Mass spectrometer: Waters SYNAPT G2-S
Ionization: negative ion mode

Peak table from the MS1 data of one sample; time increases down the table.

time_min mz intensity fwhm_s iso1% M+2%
7.92 303.126 7.0e2 12 - -
7.92 279.124 3.4e2 11 - -
7.94 351.182 2.0e3 6 - -
7.94 377.197 8.9e2 17 24 -
7.94 445.223 6.7e2 6 - -
7.94 351.018 4.4e2 11 - -
7.94 551.047 4.2e2 12 - -
7.94 296.095 3.8e2 14 - -
7.94 279.126 2.9e2 12 - -
7.95 361.078 1.4e3 8 25 11
7.95 305.141 9.2e2 11 16 -
7.95 259.065 7.5e2 8 - -
7.95 293.180 2.4e2 18 - -
7.99 328.159 5.6e2 7 - -
7.99 447.239 2.8e2 9 - -
8.02 631.385 2.3e3 4 - -
8.04 313.239 7.7e2 9 - -
8.04 275.060 6.3e2 10 - -
8.06 445.222 1.2e3 5 - -
8.06 315.253 1.1e3 5 - -
8.06 703.283 5.1e2 14 - -
8.06 185.117 3.3e2 8 - -
8.06 379.212 3.1e2 11 - -
8.08 237.113 1.4e3 13 14 -
8.10 293.212 2.0e3 6 - -
8.10 209.085 1.6e3 11 - -
8.12 394.168 4.5e2 11 - -
8.12 309.206 3.2e2 14 - -
8.14 333.170 2.0e3 15 - -
8.14 702.280 1.2e3 19 - -
8.14 377.159 8.3e2 8 - -
8.15 315.253 2.8e3 3 - -
8.15 373.168 4.7e2 13 - -
8.15 343.249 4.5e2 5 - -
8.15 112.985 2.7e2 6 - -
8.17 638.333 1.0e3 4 - -
8.17 295.227 9.1e2 8 - -
8.19 443.207 4.4e2 6 - -
8.19 304.159 4.1e2 11 - -
8.19 345.135 3.9e2 7 - -
8.19 225.078 3.4e2 11 - -
8.20 476.278 2.8e3 3 - -
8.20 351.181 1.7e3 9 27 -
8.20 387.092 9.0e2 8 25 -
8.20 390.141 8.2e2 11 - -
8.20 334.174 3.9e2 17 - -
8.20 308.159 3.0e2 11 - -
8.20 181.087 2.9e2 10 - -
8.20 381.192 2.5e2 6 - -
8.22 565.334 1.9e3 4 - -
8.22 365.196 8.0e2 17 33 -
8.22 199.997 3.2e2 11 - -
8.22 393.191 3.0e2 14 - -
8.24 291.197 3.0e2 7 - -
8.24 317.139 2.4e2 7 - -
8.27 498.291 1.3e3 15 42 -
8.27 391.176 6.9e2 10 25 -
8.27 317.106 2.9e2 14 - -
8.28 307.155 1.4e3 11 - -
8.28 412.141 1.0e3 15 24 -
8.28 444.081 6.9e2 7 - -
8.28 953.445 4.5e2 29 - -
8.30 500.277 5.8e2 7 - -
8.30 445.079 4.7e2 10 - -
8.32 279.233 2.1e3 7 - -
8.32 588.329 7.0e2 7 - -
8.32 249.113 6.0e2 6 - -
8.32 446.077 2.8e2 9 - -
8.34 863.488 2.3e3 3 - -
8.34 616.295 1.2e3 3 - -
8.34 384.091 3.0e2 12 - -
8.35 271.229 8.5e2 5 - -
8.35 346.162 6.7e2 14 - -
8.35 444.077 4.9e2 11 - -
8.35 189.038 3.5e2 6 - -
8.35 278.916 2.8e2 10 - -
8.35 419.170 2.5e2 34 - -
8.37 499.725 2.6e2 5 - -
8.37 343.226 2.5e2 15 - -
8.37 596.299 2.5e2 6 - -
8.39 269.211 4.0e2 9 - -
8.40 793.402 1.6e3 52 - -
8.40 422.327 1.1e3 5 - -
8.40 363.214 4.4e2 8 - -
8.42 614.331 3.9e2 5 - -
8.45 367.213 8.4e2 17 28 -
8.47 550.352 6.3e2 4 - -
8.47 317.213 4.1e2 3 - -
8.48 373.166 9.7e2 14 - -
8.48 794.408 7.3e2 17 40 -
8.50 363.181 3.2e3 9 25 9
8.50 293.212 2.1e3 4 18 -
8.50 595.290 1.6e3 15 33 11
8.50 361.202 3.2e2 9 - -
8.50 815.382 2.6e2 15 55 -
8.54 699.381 1.5e3 3 - -
8.54 342.138 5.6e2 13 - -
8.54 263.128 4.8e2 8 - -
8.54 374.167 3.6e2 13 - -
8.54 319.155 3.0e2 10 - -
8.54 493.040 2.7e2 6 - -
8.54 267.124 2.6e2 6 - -
8.57 297.243 1.3e3 6 - -
8.57 371.242 5.9e2 7 - -
8.57 315.254 3.9e2 7 - -
8.57 279.123 2.8e2 9 - -
8.57 343.246 2.4e2 7 - -
8.60 251.129 2.0e3 14 23 -
8.60 112.985 5.8e2 8 - -
8.60 357.143 3.7e2 10 - -
8.60 596.294 2.9e2 6 - -
8.60 530.293 2.8e2 7 - -
8.65 447.134 4.8e2 12 40 -
8.67 791.386 9.2e2 38 - -
8.67 794.404 6.6e2 13 - -
8.67 725.397 6.6e2 4 - -
8.67 321.045 2.8e2 18 - -
8.70 955.454 4.5e2 23 - -
8.72 478.295 4.5e3 3 - -
8.72 506.326 4.3e3 3 36 -
8.72 792.389 4.0e2 49 - -
8.72 507.274 2.7e2 5 - -
8.74 293.179 3.4e2 13 - -
8.77 250.144 1.0e3 5 - -
8.77 395.153 3.1e2 6 - -
8.77 377.243 2.6e2 8 - -
8.79 295.227 1.7e3 6 - -
8.79 118.923 3.2e2 7 - -
8.82 794.392 3.0e2 8 - -
8.83 216.854 2.9e2 7 - -
8.85 580.362 3.2e3 6 - -
8.87 956.457 3.0e2 25 73 -
8.87 463.303 2.9e2 3 - -
8.88 552.367 2.5e3 3 - -
8.88 492.346 1.7e3 3 - -
8.88 550.352 7.7e2 4 - -
8.88 194.906 2.6e2 23 - -
8.92 367.246 5.3e2 9 - -
8.92 297.243 5.1e2 8 - -
8.94 367.248 2.5e2 11 - -
8.95 794.411 3.6e2 8 - -
8.95 344.152 2.6e2 9 - -
8.95 500.226 2.6e2 13 - -
8.97 281.139 3.1e2 8 - -
9.00 433.237 1.3e3 11 - -
9.00 345.171 1.3e3 8 25 -
9.00 550.351 4.4e2 5 - -
9.00 628.384 3.3e2 5 - -
9.02 610.373 2.7e3 6 31 -
9.02 571.287 2.6e2 11 - -
9.03 423.170 2.4e2 20 - -
9.07 434.239 2.6e2 30 - -
9.08 311.201 1.9e3 5 - -
9.10 295.226 3.8e2 5 - -
9.10 955.442 2.6e2 12 - -
9.10 505.301 2.4e2 7 - -
9.12 347.186 3.6e3 8 23 -
9.12 297.244 1.4e3 5 - -
9.12 351.128 9.5e2 3 - -
9.12 429.264 4.2e2 5 - -
9.12 453.200 4.1e2 11 - -
9.12 397.168 3.3e2 7 - -
9.15 349.004 2.6e2 11 - -
9.18 292.131 4.1e2 6 - -
9.22 508.342 3.6e3 3 - -
9.23 415.250 2.5e3 4 25 -
9.23 429.283 3.4e2 6 - -
9.25 359.186 5.9e2 7 - -
9.25 595.293 2.7e2 23 - -
9.28 339.127 3.8e2 7 - -
9.37 717.361 4.8e2 7 - -
9.37 330.175 3.3e2 11 - -
9.37 228.979 2.4e2 35 - -
9.38 299.258 6.0e2 9 - -
9.38 718.364 3.8e2 7 - -
9.38 427.183 2.8e2 7 - -
9.40 361.202 4.3e3 9 18 6
9.40 271.228 2.7e3 3 - -
9.40 467.217 3.7e2 11 - -
9.40 363.178 2.5e2 7 - -
9.42 429.265 5.8e2 7 - -
9.42 251.128 4.2e2 11 - -
9.45 189.039 5.7e2 34 - -
9.45 554.383 5.0e2 4 - -
9.45 335.183 2.4e2 9 - -
9.47 335.177 5.1e2 7 - -
9.47 541.030 3.2e2 20 - -
9.47 193.087 2.4e2 33 - -
9.49 439.185 5.7e2 19 - -
9.49 299.260 4.6e2 17 - -
9.49 717.369 3.3e2 9 - -
9.50 130.041 3.7e2 10 - -
9.52 293.179 3.3e2 20 - -
9.55 439.190 3.1e2 9 - -
9.55 256.846 3.0e2 6 - -
9.57 689.328 3.9e2 6 - -
9.57 401.159 3.3e2 11 - -
9.57 377.272 2.8e2 10 - -
9.57 533.235 2.7e2 7 - -
9.57 194.905 2.4e2 27 - -
9.58 136.891 7.4e2 4 - -
9.58 377.196 6.2e2 9 - -
9.58 289.144 4.6e2 5 - -
9.58 188.986 3.1e2 18 - -
9.58 269.045 2.6e2 26 - -
9.58 121.028 2.5e2 11 - -
9.60 707.378 3.2e2 9 - -
9.60 342.142 2.8e2 22 - -
9.62 333.004 3.7e2 6 - -
9.63 349.002 3.7e2 24 - -
9.63 547.016 3.6e2 31 - -
9.63 507.273 3.4e2 23 - -
9.63 144.923 3.4e2 5 - -
9.63 120.056 2.4e2 43 - -
9.65 530.070 4.7e2 35 - -
9.69 341.143 4.3e3 5 31 -
9.69 413.270 2.0e3 4 - -
9.69 525.035 7.4e2 47 - -
9.70 457.319 5.6e2 5 28 -
9.70 405.173 3.2e2 5 - -
9.70 498.931 2.9e2 8 - -
9.73 365.233 3.8e2 6 - -
9.73 200.986 3.7e2 8 - -
9.75 367.158 1.6e3 7 30 16
9.75 153.019 3.4e2 17 - -
9.77 253.053 2.4e2 10 - -
9.78 265.108 5.8e2 11 - -
9.78 531.067 2.9e2 11 - -
9.78 145.052 2.6e2 26 - -
9.82 265.146 2.6e2 9 - -
9.83 571.294 2.8e2 7 - -
9.83 180.955 2.7e2 16 - -
9.85 183.950 5.6e2 27 - -
9.85 401.082 2.6e2 31 - -
9.87 118.925 4.6e2 17 - -
9.87 452.208 3.4e2 15 - -
9.87 431.192 2.9e2 14 - -
9.87 485.350 2.9e2 4 - -
9.87 187.097 2.6e2 13 - -
9.87 613.396 2.4e2 10 - -
9.89 369.145 6.9e2 29 - -
9.89 117.928 4.9e2 60 - -
9.89 473.183 3.3e2 13 - -
9.91 551.045 3.7e2 7 - -
9.91 199.851 3.2e2 39 - -
9.93 451.201 1.7e3 13 26 10
9.95 255.233 3.4e3 3 - -
9.95 353.164 2.1e3 3 - -
9.95 383.154 5.4e2 4 - -
9.95 365.236 3.6e2 14 - -
9.95 526.037 2.7e2 17 - -
9.95 547.016 2.5e2 18 - -
9.97 333.171 5.2e2 6 - -
9.97 299.259 5.1e2 5 - -
9.97 379.265 2.7e2 3 - -
9.97 353.035 2.6e2 10 - -
9.98 551.049 5.9e2 22 - -
9.98 256.849 2.4e2 14 - -
10.00 379.179 1.8e3 4 - -
10.00 349.236 1.3e3 6 - -
10.00 347.185 1.1e3 7 38 -
10.00 437.222 3.2e2 13 - -
10.00 499.364 3.1e2 6 - -
10.03 238.836 5.0e2 18 - -
10.03 285.117 4.4e2 11 - -
10.03 279.125 3.3e2 5 - -
10.05 530.074 3.4e2 12 - -
10.05 571.286 2.9e2 23 - -
10.07 280.973 3.0e2 36 - -
10.10 135.970 3.6e2 19 - -
10.10 217.854 3.0e2 8 - -
10.10 256.845 2.9e2 17 - -
10.11 541.030 2.8e2 32 - -
10.13 216.854 1.0e3 41 - -
10.15 116.928 3.4e3 88 - -
10.15 269.046 2.9e2 19 - -
10.15 254.809 2.4e2 6 - -
10.17 369.174 2.1e3 5 32 -
10.17 263.060 4.7e2 11 - -
10.17 407.191 3.9e2 6 - -
10.17 109.934 3.7e2 31 - -
10.18 435.206 3.9e2 10 - -
10.18 232.977 3.0e2 22 - -
10.18 180.956 2.9e2 12 - -
10.20 222.840 2.6e2 34 - -
10.22 200.859 9.4e2 23 - -
10.22 136.891 6.2e2 26 - -
10.22 206.966 4.5e2 13 - -
10.22 567.024 3.7e2 9 - -
10.23 134.894 1.4e3 52 - -
10.23 135.895 3.1e2 10 - -
10.25 836.576 3.4e2 5 - -
10.28 182.950 3.9e3 63 - -
10.28 369.174 1.9e3 5 31 -
10.28 199.997 6.4e2 16 - -
10.28 144.923 6.3e2 30 - -
10.30 100.933 8.8e2 49 - -
10.30 530.068 3.7e2 8 - -
10.31 125.929 5.6e2 24 - -
10.31 151.012 3.6e2 4 - -
10.31 138.944 2.8e2 7 - -
10.31 283.109 2.5e2 5 - -
10.33 205.966 1.1e3 37 - -
10.33 141.923 2.9e2 28 - -
10.33 557.016 2.6e2 5 - -
10.35 437.223 4.2e2 13 - -
10.37 183.951 8.1e2 41 - -
10.37 153.019 4.0e2 36 - -
10.37 114.934 2.7e2 19 - -
10.38 283.112 4.5e2 5 - -
10.38 201.859 2.4e2 39 - -
10.40 557.008 3.9e2 10 - -
10.40 321.042 2.5e2 12 - -
10.40 384.188 2.4e2 11 - -
10.40 453.395 2.4e2 6 - -
10.43 140.939 2.1e3 62 14 -
10.43 124.944 2.8e2 13 - -
10.43 200.988 2.5e2 15 - -
10.46 423.192 4.0e2 5 - -
10.46 530.069 3.3e2 20 - -
10.46 184.949 2.6e2 38 - -
10.46 385.166 2.4e2 8 - -
10.50 228.980 3.2e2 14 - -
10.53 191.950 4.4e2 35 - -
10.55 248.971 2.8e2 15 - -
10.57 437.219 4.5e2 8 - -
10.57 149.994 2.7e2 48 - -
10.58 530.072 4.1e2 7 - -
10.58 204.031 2.4e2 13 - -
10.62 381.196 1.0e3 9 - -
10.62 157.053 2.4e2 11 - -
10.65 283.265 9.7e2 6 - -
10.65 309.101 8.1e2 16 14 -
10.65 409.311 8.0e2 4 - -
10.65 409.205 5.6e2 6 - -
10.65 130.042 3.2e2 9 - -
10.66 836.583 1.1e3 45 - -
10.71 165.979 3.0e2 14 - -
10.73 333.008 3.6e2 20 - -
10.75 837.586 5.4e2 37 - -
10.75 332.199 3.2e2 6 - -
10.78 371.163 4.9e2 8 25 -
10.78 189.039 4.8e2 11 - -
10.78 467.286 4.2e2 9 - -
10.78 405.067 3.6e2 9 - -
10.78 571.288 2.6e2 8 - -
10.80 331.192 4.2e3 9 22 -
10.80 333.135 1.3e3 8 22 -
10.80 365.073 5.0e2 7 - -
10.80 323.106 2.5e2 7 - -
10.80 433.061 2.4e2 8 - -
10.83 350.125 3.9e2 6 - -
10.83 197.950 3.3e2 12 - -
10.83 553.288 3.2e2 5 - -
10.83 349.110 2.6e2 10 - -
10.85 547.014 2.4e2 8 - -
10.86 437.222 3.3e2 5 - -
10.91 198.946 2.5e2 40 - -
10.93 168.002 3.5e2 7 - -
10.95 838.588 2.5e2 45 - -
10.97 356.161 3.6e2 10 - -
10.97 248.960 2.8e2 6 - -
11.05 131.036 4.0e2 22 - -
11.05 525.035 3.9e2 6 - -
11.05 530.072 3.3e2 22 - -
11.06 325.187 3.7e2 6 30 -
11.06 172.064 3.1e2 7 - -
11.06 397.205 2.4e2 4 - -
11.10 200.986 2.7e2 5 - -
11.11 377.162 8.2e2 8 15 24
11.13 141.940 2.4e2 6 - -
11.15 920.598 6.0e2 5 - -
11.17 279.164 3.7e3 11 16 -
11.19 421.226 3.0e2 12 - -
11.23 218.998 2.7e2 13 - -
11.26 551.044 3.2e2 13 - -
11.26 353.035 2.7e2 16 - -
11.26 179.035 2.5e2 6 - -
11.28 353.145 3.4e2 13 38 -
11.28 341.144 3.2e2 28 - -
11.28 168.003 3.0e2 7 - -
11.28 135.971 2.9e2 11 - -
11.30 365.141 4.0e2 12 - -
11.30 183.013 3.5e2 6 - -
11.30 216.855 2.4e2 18 - -
11.31 183.011 2.5e2 13 - -
11.31 133.051 2.4e2 29 - -
11.31 283.987 2.4e2 34 - -
11.33 904.604 7.3e2 7 56 -
11.35 551.049 4.6e2 12 - -
11.35 421.187 4.0e2 9 - -
11.38 483.272 4.3e2 7 - -
11.38 595.292 3.8e2 17 - -
11.38 248.961 2.9e2 26 - -
11.41 397.332 5.3e2 4 - -
11.41 151.012 3.3e2 17 - -
11.43 389.159 2.5e2 15 - -
11.46 397.227 3.6e3 10 21 -
11.46 321.174 2.2e3 14 19 -
11.46 120.057 3.4e2 19 - -
